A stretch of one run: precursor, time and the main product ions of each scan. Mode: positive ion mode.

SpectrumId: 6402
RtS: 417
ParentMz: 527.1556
mz: [186.1315, 213.1240, 347.1136, 365.1072, 510.1935]
intensity: [50, 100, 50, 50, 50]

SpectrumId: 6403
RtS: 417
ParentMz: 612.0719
mz: [112.0487, 229.0980, 289.0267, 356.0774, 421.0110, 455.9705, 612.0808]
intensity: [100, 8, 16, 16, 8, 8, 8]

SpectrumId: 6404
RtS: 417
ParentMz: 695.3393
mz: [421.0052, 422.0323, 693.1577, 695.3459]
intensity: [4, 4, 4, 100]

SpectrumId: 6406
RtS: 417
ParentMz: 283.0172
mz: [95.0647, 99.0628, 151.0921, 238.1075]
intensity: [100, 100, 100, 100]

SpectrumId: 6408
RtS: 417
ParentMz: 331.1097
mz: [72.0809, 98.9817, 126.0598, 128.0333, 138.0516, 143.0241, 144.0662, 149.0676, 175.1113, 221.0933, 226.0582, 226.0688, 244.0771, 331.1048]
intensity: [25, 50, 25, 75, 25, 25, 25, 50, 25, 25, 50, 25, 25, 100]

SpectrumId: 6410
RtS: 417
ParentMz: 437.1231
mz: [126.0535, 204.0888, 217.0190, 217.0769, 317.0580, 317.0856, 317.1131, 342.0585, 342.0715, 437.1245]
intensity: [12, 12, 12, 12, 24, 100, 12, 12, 12, 49]

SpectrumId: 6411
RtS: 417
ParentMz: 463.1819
mz: [104.1102, 136.0660, 158.0538, 188.0691, 205.0878, 205.1059, 334.1392]
intensity: [50, 100, 50, 50, 50, 100, 50]

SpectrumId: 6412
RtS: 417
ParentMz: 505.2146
mz: [120.0772]
intensity: [100]

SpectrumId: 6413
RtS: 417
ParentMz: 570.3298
mz: [89.0562, 133.0845, 371.2361, 414.9837]
intensity: [50, 50, 50, 100]

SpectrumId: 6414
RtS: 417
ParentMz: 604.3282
mz: [377.0527, 421.0170, 593.2668]
intensity: [100, 50, 50]

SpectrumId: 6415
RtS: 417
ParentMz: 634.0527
mz: [226.0772, 280.0882, 280.1046, 358.2101, 522.9818, 523.0139, 523.0461]
intensity: [50, 100, 100, 50, 50, 100, 100]

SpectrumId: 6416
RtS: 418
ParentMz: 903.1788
mz: [136.0627, 436.9865, 556.1115, 574.1197, 574.1702, 636.0847, 654.1010, 768.0779, 768.1169, 768.1442, 768.1558, 900.7142, 903.1788]
intensity: [12, 12, 24, 100, 12, 24, 12, 12, 24, 36, 12, 12, 96]

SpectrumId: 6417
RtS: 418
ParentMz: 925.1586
mz: [596.0870, 596.1213, 596.1488, 790.1248, 925.1614]
intensity: [54, 100, 36, 36, 36]

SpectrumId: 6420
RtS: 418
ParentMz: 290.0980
mz: [59.0559, 70.0259, 70.0341, 72.0797, 76.0350, 84.0793, 87.0532, 112.0398, 115.0510, 141.0612, 157.0572, 185.0576, 197.0737]
intensity: [33, 33, 67, 67, 33, 33, 100, 33, 67, 33, 33, 33, 33]

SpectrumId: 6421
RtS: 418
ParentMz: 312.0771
mz: [110.0688, 157.0871, 192.0210, 238.1227]
intensity: [100, 33, 33, 33]

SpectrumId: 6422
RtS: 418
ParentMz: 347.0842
mz: [70.0658, 192.0735, 260.1216]
intensity: [100, 100, 100]

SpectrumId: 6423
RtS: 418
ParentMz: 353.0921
mz: [104.9909, 132.0070, 146.0158, 248.0758]
intensity: [50, 50, 100, 50]

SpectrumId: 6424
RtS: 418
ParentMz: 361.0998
mz: [70.0611, 116.0479, 116.0691, 134.0524, 165.0531, 173.0866, 180.0661, 227.0925, 229.0938, 252.0935, 281.0721, 298.1156, 303.0956, 315.1218]
intensity: [67, 33, 33, 33, 33, 33, 100, 33, 33, 33, 67, 33, 33, 67]

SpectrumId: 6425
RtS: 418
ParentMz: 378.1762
mz: [70.0647, 94.0222, 125.0662, 134.0898, 178.0579, 178.0729, 195.0942, 201.0210, 201.0429, 223.0932, 223.1184, 232.9919, 257.0124, 275.0384]
intensity: [67, 33, 33, 67, 33, 33, 33, 33, 67, 67, 100, 33, 33, 67]

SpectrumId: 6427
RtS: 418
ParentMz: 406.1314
mz: [70.0670, 285.1957, 285.2218, 313.1866, 313.2040, 314.1945]
intensity: [75, 25, 25, 75, 100, 50]

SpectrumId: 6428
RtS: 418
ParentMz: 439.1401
mz: [213.1200, 266.1163, 277.0766, 277.0930, 313.1866, 439.1335]
intensity: [6, 6, 13, 19, 6, 100]

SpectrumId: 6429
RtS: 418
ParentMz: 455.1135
mz: [243.0683]
intensity: [100]

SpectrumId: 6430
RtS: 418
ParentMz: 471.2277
mz: [115.0902, 384.1503, 406.9363, 454.1692, 471.2346]
intensity: [9, 17, 9, 9, 100]

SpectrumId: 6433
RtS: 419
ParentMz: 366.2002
mz: [104.1087, 112.0859, 138.0515, 138.0647, 159.0906, 307.0395, 307.0592]
intensity: [50, 50, 100, 100, 50, 100, 100]

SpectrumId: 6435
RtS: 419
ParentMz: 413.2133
mz: [70.0634, 102.0585, 110.0702, 129.0976, 138.0647, 239.1080, 248.1442, 249.1014, 266.1414, 267.0890, 267.1096, 284.1547, 285.1243, 377.1971]
intensity: [67, 33, 100, 67, 33, 33, 33, 100, 33, 33, 33, 67, 33, 67]

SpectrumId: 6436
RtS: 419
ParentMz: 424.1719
mz: [70.0634, 89.0601, 120.0756, 155.0734, 166.0781, 166.0926, 186.0893, 206.0527, 213.1219, 232.0917, 278.0808, 295.1169, 327.1606]
intensity: [50, 50, 50, 50, 100, 100, 50, 50, 50, 50, 50, 50, 50]

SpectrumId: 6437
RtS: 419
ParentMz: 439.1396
mz: [70.0646, 213.1342, 240.1412, 277.0928, 380.1558, 439.1420]
intensity: [8, 8, 8, 23, 8, 100]

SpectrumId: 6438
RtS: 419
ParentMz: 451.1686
mz: [451.1492, 451.1671, 451.1820]
intensity: [50, 50, 100]

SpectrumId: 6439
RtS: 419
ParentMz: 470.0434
mz: [136.0609, 157.1029, 315.0567, 348.0567, 348.0724]
intensity: [100, 50, 100, 50, 50]

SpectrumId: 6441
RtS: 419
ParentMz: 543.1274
mz: [293.0540, 543.1281]
intensity: [33, 100]

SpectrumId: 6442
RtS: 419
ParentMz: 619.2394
mz: [70.0599, 499.1918]
intensity: [100, 100]

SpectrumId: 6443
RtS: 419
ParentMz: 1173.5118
mz: [1172.8490, 1173.1619, 1173.2244, 1173.2773, 1173.4506, 1173.4891, 1173.5325, 1173.5662, 1173.6383, 1173.8357]
intensity: [33, 33, 100, 33, 67, 100, 100, 100, 67, 33]

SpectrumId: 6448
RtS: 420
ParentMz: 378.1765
mz: [84.0805, 94.0262, 134.0897, 223.0888, 223.1182, 232.9939, 294.0701]
intensity: [40, 40, 20, 40, 100, 20, 20]

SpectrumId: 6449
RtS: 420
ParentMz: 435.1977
mz: [170.0311, 170.0458, 261.0923, 264.9300, 289.0959, 307.0789, 307.0937, 348.0435, 417.1676]
intensity: [33, 100, 33, 33, 33, 33, 67, 33, 33]

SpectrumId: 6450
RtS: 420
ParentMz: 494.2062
mz: [84.0509, 126.0487, 126.0613, 144.0627, 177.0784, 255.1076, 256.0849, 273.1212, 291.1208, 379.1646, 397.1842]
intensity: [67, 67, 67, 33, 33, 33, 33, 100, 33, 33, 33]

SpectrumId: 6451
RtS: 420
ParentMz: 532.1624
mz: [70.0693, 412.1058, 431.0900]
intensity: [100, 100, 100]

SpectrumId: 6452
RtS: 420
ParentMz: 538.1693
mz: [281.0412, 374.1113, 419.1618, 465.1471, 465.1865, 494.1029, 494.1466, 538.1747]
intensity: [20, 20, 40, 20, 20, 20, 60, 100]

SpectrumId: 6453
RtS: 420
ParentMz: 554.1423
mz: [211.1346, 254.1188, 255.1144, 377.0797, 390.0749, 510.0981, 510.1140, 554.1444]
intensity: [33, 33, 33, 33, 33, 67, 100, 67]

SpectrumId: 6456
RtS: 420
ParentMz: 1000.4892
mz: [584.1255, 584.1663, 584.1832, 997.3572, 1000.4750]
intensity: [5, 10, 5, 5, 100]

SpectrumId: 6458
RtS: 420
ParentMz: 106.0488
mz: [42.0361]
intensity: [100]

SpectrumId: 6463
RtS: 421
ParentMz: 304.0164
mz: [69.0695, 124.9389, 131.9924, 184.0705, 198.9759, 216.9857, 216.9981]
intensity: [16, 32, 16, 16, 100, 32, 32]

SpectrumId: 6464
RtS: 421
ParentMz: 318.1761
mz: [70.0634, 95.0619, 112.0859, 130.0830, 172.1154, 189.1304, 189.1458, 195.1176, 198.9838, 238.1116, 239.0971, 242.0963, 273.1468, 301.1608]
intensity: [100, 50, 50, 75, 75, 50, 75, 50, 50, 50, 50, 50, 50, 50]

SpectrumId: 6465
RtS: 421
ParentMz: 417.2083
mz: [60.0753, 70.0670, 86.0935, 102.0499, 102.0599, 130.0846, 158.0996, 175.1167, 189.1555, 269.1207, 287.1305, 287.1400, 304.1531, 417.2078]
intensity: [15, 23, 15, 15, 15, 15, 15, 48, 30, 23, 15, 30, 15, 100]

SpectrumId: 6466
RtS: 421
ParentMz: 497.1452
mz: [120.0586, 231.1016, 249.0947, 249.1125, 479.2480]
intensity: [33, 33, 67, 100, 33]

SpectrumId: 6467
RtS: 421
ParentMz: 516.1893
mz: [213.1198, 277.0858, 295.0975, 352.1162, 396.1487, 415.1323, 415.1666, 454.1658, 454.1868, 454.2317, 498.1719, 498.1907, 516.1908]
intensity: [6, 6, 6, 6, 17, 22, 17, 6, 11, 6, 6, 6, 100]

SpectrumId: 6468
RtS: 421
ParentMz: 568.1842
mz: [566.4313, 568.1885]
intensity: [1, 100]

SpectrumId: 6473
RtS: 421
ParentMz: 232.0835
mz: [67.0536, 72.0785, 74.0580, 84.0779, 85.0302, 112.1111, 132.0860, 133.0892, 133.0989, 140.0665, 144.0947, 146.0632, 160.0740, 161.0818]
intensity: [7, 7, 7, 20, 13, 7, 13, 13, 7, 7, 7, 13, 20, 100]

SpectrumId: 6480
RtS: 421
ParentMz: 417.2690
mz: [70.0622, 71.0644, 84.0367, 84.0779, 86.0974, 116.0766, 130.0910, 175.1148, 175.1297, 189.1593, 245.1053, 287.1328, 304.1456, 304.1677]
intensity: [36, 18, 18, 18, 36, 36, 72, 100, 36, 72, 36, 54, 36, 72]

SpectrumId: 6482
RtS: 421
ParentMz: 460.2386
mz: [46.0622, 70.0634, 84.0792, 110.0687, 116.0705, 129.0991, 169.0668, 198.1363, 216.1233, 216.1315, 267.1417, 327.1682, 345.1761, 460.2411]
intensity: [10, 10, 21, 10, 21, 100, 10, 10, 21, 51, 21, 21, 21, 41]

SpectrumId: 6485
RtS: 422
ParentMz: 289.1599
mz: [40.9598, 70.0682, 168.0780, 175.1205, 196.0492, 196.0669]
intensity: [100, 100, 50, 100, 50, 50]

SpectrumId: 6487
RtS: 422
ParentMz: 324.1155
mz: [211.0591, 211.0693]
intensity: [100, 100]

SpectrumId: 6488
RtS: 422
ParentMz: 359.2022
mz: [60.0449, 60.0536, 70.0693, 114.0928, 116.0721, 127.0826, 157.0959, 157.1064, 158.0908, 175.1149, 185.0901, 185.1015, 212.1343, 215.1123]
intensity: [25, 25, 75, 25, 75, 25, 50, 50, 75, 100, 50, 50, 25, 25]

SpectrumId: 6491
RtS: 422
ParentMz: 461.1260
mz: [104.1072, 129.0976, 130.0862, 130.1039, 216.1358, 217.1265, 226.1320, 241.0328, 244.1407, 258.1015, 341.0714, 417.2481, 443.1235, 461.1281]
intensity: [14, 14, 7, 7, 7, 7, 7, 7, 7, 7, 7, 7, 7, 100]

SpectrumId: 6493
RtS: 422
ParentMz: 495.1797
mz: [123.0549, 238.0727, 243.0923, 275.0685, 275.0895, 326.0053, 358.1142, 375.1204, 375.1504, 459.2441, 477.1555, 478.1413]
intensity: [28, 28, 28, 28, 28, 14, 100, 28, 14, 14, 14, 14]

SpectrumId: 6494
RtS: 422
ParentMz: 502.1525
mz: [282.0410, 485.1326]
intensity: [100, 100]

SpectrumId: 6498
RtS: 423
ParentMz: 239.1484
mz: [134.0686, 180.0736]
intensity: [100, 50]

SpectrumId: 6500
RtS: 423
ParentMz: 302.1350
mz: [70.0646, 86.0596, 132.0618, 143.0761]
intensity: [50, 75, 50, 100]

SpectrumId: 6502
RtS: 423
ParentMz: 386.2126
mz: [44.0457, 60.0568, 70.0646, 70.0693, 99.0333, 112.0770, 114.1048, 136.0610, 175.1205, 255.1458, 335.1389, 369.1756, 369.1918, 386.2130]
intensity: [33, 33, 67, 67, 33, 33, 33, 67, 100, 67, 67, 67, 67, 67]

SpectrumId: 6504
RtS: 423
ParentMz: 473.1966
mz: [126.0503, 126.0613, 129.1008, 156.0725, 225.0915, 235.0727, 235.0921, 252.1001, 253.0850, 270.1106, 353.1454, 455.1817]
intensity: [25, 25, 25, 25, 50, 75, 50, 50, 100, 100, 25, 25]

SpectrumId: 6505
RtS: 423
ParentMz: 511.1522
mz: [374.1032, 374.1222, 391.1109]
intensity: [100, 33, 67]

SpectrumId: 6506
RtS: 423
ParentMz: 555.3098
mz: [70.0611, 232.1560, 282.0504, 296.0737, 297.1870, 324.1659, 329.2151, 458.2509, 511.2955, 538.2629]
intensity: [10, 10, 10, 10, 10, 10, 100, 10, 10, 10]

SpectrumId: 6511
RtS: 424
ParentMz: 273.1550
mz: [70.0670, 116.0721, 136.0676, 142.0996, 175.1224]
intensity: [50, 50, 50, 100, 50]

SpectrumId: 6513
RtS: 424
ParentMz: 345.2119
mz: [70.0682, 84.0509, 114.0553, 129.0977, 147.1114, 178.0560, 196.0670, 213.0810, 244.1693]
intensity: [100, 33, 33, 33, 67, 33, 67, 33, 67]

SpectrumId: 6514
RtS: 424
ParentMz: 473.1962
mz: [70.0658, 84.0432, 126.0488, 156.0673, 156.0778, 225.1000, 235.0815, 236.0693, 252.1225, 253.0896, 270.1246, 353.1720]
intensity: [33, 33, 33, 33, 67, 67, 67, 33, 100, 67, 100, 33]

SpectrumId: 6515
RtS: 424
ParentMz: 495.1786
mz: [178.0654, 238.0750, 238.0901, 243.0924, 275.0570, 275.0803, 275.0919, 340.1095, 358.1303, 375.1260, 375.1478, 478.1385]
intensity: [12, 12, 12, 25, 50, 38, 25, 12, 100, 25, 25, 12]

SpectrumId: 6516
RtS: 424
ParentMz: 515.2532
mz: [70.0611, 271.0214, 271.0839, 315.0520, 373.1690, 400.1811, 400.1951, 400.2232, 470.2559, 495.1846, 498.2382]
intensity: [50, 100, 50, 50, 50, 100, 50, 50, 50, 50, 50]

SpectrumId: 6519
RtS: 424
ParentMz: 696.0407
mz: [430.9736, 544.9968, 577.2620, 621.3181, 674.3014, 674.3342, 696.0468]
intensity: [14, 41, 14, 14, 14, 41, 100]

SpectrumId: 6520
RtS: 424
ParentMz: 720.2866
mz: [702.0693, 720.2891]
intensity: [24, 100]

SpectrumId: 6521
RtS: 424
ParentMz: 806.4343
mz: [806.0953, 806.3307, 806.4145, 806.4903, 806.6859, 806.8974]
intensity: [10, 31, 100, 21, 21, 10]

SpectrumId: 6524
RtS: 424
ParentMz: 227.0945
mz: [83.0580, 84.0793, 93.0464, 95.0633, 98.0166, 110.0718, 122.0749, 124.0860, 146.0701, 146.0769, 152.0263, 152.0800, 156.0726, 164.0724]
intensity: [5, 2, 9, 7, 5, 100, 21, 5, 5, 2, 2, 5, 9, 2]

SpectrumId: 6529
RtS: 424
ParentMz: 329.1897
mz: [70.0623, 84.0522, 98.9817, 134.0638, 136.0791, 151.0956, 151.1094, 173.0884, 173.0995, 180.0812, 197.1053, 197.1329, 208.0263, 270.1454]
intensity: [34, 23, 23, 23, 23, 45, 23, 57, 34, 23, 100, 23, 23, 23]

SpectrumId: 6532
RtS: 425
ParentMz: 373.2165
mz: [70.0635, 83.0542, 112.0845, 157.1083, 175.1150, 194.1415, 217.1100, 217.1245, 237.1457, 254.1593, 254.1727, 255.1505, 356.1784, 373.2206]
intensity: [40, 20, 40, 60, 40, 40, 60, 40, 40, 60, 60, 40, 40, 100]

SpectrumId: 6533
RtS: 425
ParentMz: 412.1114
mz: [86.0935, 104.1044, 116.0661, 155.0438, 159.0535, 175.1206, 184.0726, 252.1181, 258.0994, 258.1152, 261.1311, 266.0819, 267.0479, 284.0815]
intensity: [40, 100, 20, 20, 20, 20, 40, 20, 20, 20, 20, 20, 60, 40]

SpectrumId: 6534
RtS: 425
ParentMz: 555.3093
mz: [70.0694, 144.1067, 227.0947, 329.2153, 329.2433, 329.7739, 367.1886, 390.9583, 440.2591, 553.5892, 555.3099]
intensity: [13, 6, 6, 49, 13, 6, 6, 6, 6, 6, 100]

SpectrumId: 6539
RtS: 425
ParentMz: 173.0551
mz: [98.9761]
intensity: [100]

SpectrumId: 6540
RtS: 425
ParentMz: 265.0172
mz: [56.0478, 70.0670, 72.0392, 81.0393, 86.0975, 100.0737, 122.0703, 128.0667, 144.0358, 144.0578]
intensity: [8, 15, 8, 15, 8, 8, 100, 8, 8, 8]

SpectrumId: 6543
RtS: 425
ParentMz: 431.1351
mz: [70.0635, 98.9803, 129.0993, 152.0332, 158.0803, 209.0389, 209.0632, 227.0629, 431.1400]
intensity: [31, 16, 16, 47, 16, 16, 16, 100, 16]

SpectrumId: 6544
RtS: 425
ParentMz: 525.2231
mz: [70.0647, 277.0696, 356.1545]
intensity: [100, 100, 100]

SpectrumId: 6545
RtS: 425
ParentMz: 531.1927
mz: [129.0961, 159.0659, 187.0684, 286.9974, 326.9601, 327.1151, 345.1295, 513.1817, 531.1923]
intensity: [4, 4, 4, 4, 4, 100, 4, 9, 18]

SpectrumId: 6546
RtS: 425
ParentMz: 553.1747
mz: [245.1100, 304.9626, 304.9920, 367.0970, 367.1320, 390.1612, 450.1591, 478.1477, 478.1692, 553.1694]
intensity: [15, 15, 30, 15, 15, 15, 15, 30, 15, 100]

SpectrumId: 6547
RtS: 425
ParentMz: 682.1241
mz: [70.0635, 232.0684, 318.0296, 348.0648, 494.1814, 530.0400, 632.3300, 665.0648, 665.0902, 682.1145]
intensity: [33, 33, 33, 33, 33, 67, 33, 67, 100, 33]

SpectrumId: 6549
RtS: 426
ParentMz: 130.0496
mz: [56.0498, 72.0439, 84.0405]
intensity: [100, 100, 100]

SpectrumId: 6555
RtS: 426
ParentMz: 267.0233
mz: [70.0646, 119.0123, 120.9641, 122.0685, 138.0481, 152.0261]
intensity: [100, 16, 62, 31, 16, 16]

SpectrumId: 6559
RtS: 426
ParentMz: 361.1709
mz: [70.0234, 72.0415, 84.0817, 88.0366, 100.0328, 129.0991, 130.0845, 147.1095, 209.0996, 226.1129, 227.1198, 262.1286, 262.1422, 269.1274]
intensity: [7, 7, 54, 29, 14, 63, 100, 48, 14, 14, 14, 22, 22, 14]

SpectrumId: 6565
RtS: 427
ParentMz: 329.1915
mz: [60.0524, 70.0599, 84.0495, 98.9829, 112.0843, 134.0734, 136.0789, 151.0971, 173.0901, 180.0791, 197.1012, 197.1228, 208.0179, 208.1416]
intensity: [14, 27, 20, 14, 20, 20, 14, 20, 42, 20, 100, 14, 14, 14]

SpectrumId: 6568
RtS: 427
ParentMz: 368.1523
mz: [70.0599, 110.0746, 156.0829, 168.9955, 235.1157, 236.0755, 253.0960, 253.1430, 278.0549]
intensity: [33, 67, 100, 33, 67, 33, 67, 67, 33]

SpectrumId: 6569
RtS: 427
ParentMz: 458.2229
mz: [70.0611, 86.1039, 129.1071, 169.1307, 244.1669, 360.1298, 361.1679, 399.0261, 399.0570, 440.1053, 441.2351]
intensity: [50, 50, 100, 50, 100, 50, 50, 50, 100, 50, 50]

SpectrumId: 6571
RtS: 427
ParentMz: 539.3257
mz: [70.0587, 339.9899, 376.1578, 424.2781, 539.3226]
intensity: [25, 25, 25, 50, 100]

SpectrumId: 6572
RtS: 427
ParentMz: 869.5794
mz: [86.0974, 284.1996, 473.3015, 869.5804]
intensity: [7, 7, 7, 100]

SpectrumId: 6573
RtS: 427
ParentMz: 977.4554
mz: [468.2312, 539.2672, 667.3310, 667.3782, 830.4087, 830.4370, 869.5266, 869.5598, 977.4515]
intensity: [5, 5, 14, 5, 9, 9, 5, 9, 100]

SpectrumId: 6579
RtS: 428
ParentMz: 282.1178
mz: [69.0345, 70.0646, 74.0568, 84.0431, 98.0568, 102.0556, 120.0617, 176.9886, 194.9998, 195.0135, 202.0741, 211.1345, 246.0875]
intensity: [50, 50, 100, 50, 50, 50, 50, 50, 100, 50, 50, 50, 50]

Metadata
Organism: Homo sapiens
Mass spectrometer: ABI Sciex 6600 TripleTOF
This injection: genotype: wild type; material: Cultured cells; strain: PLC/PRF/5 (PLC) hepatocellular carcinoma cell line; chromatography: HILIC; ACQUITY UPLC BEH Amide (100 x 2.1mm,1.7um)
Dataset: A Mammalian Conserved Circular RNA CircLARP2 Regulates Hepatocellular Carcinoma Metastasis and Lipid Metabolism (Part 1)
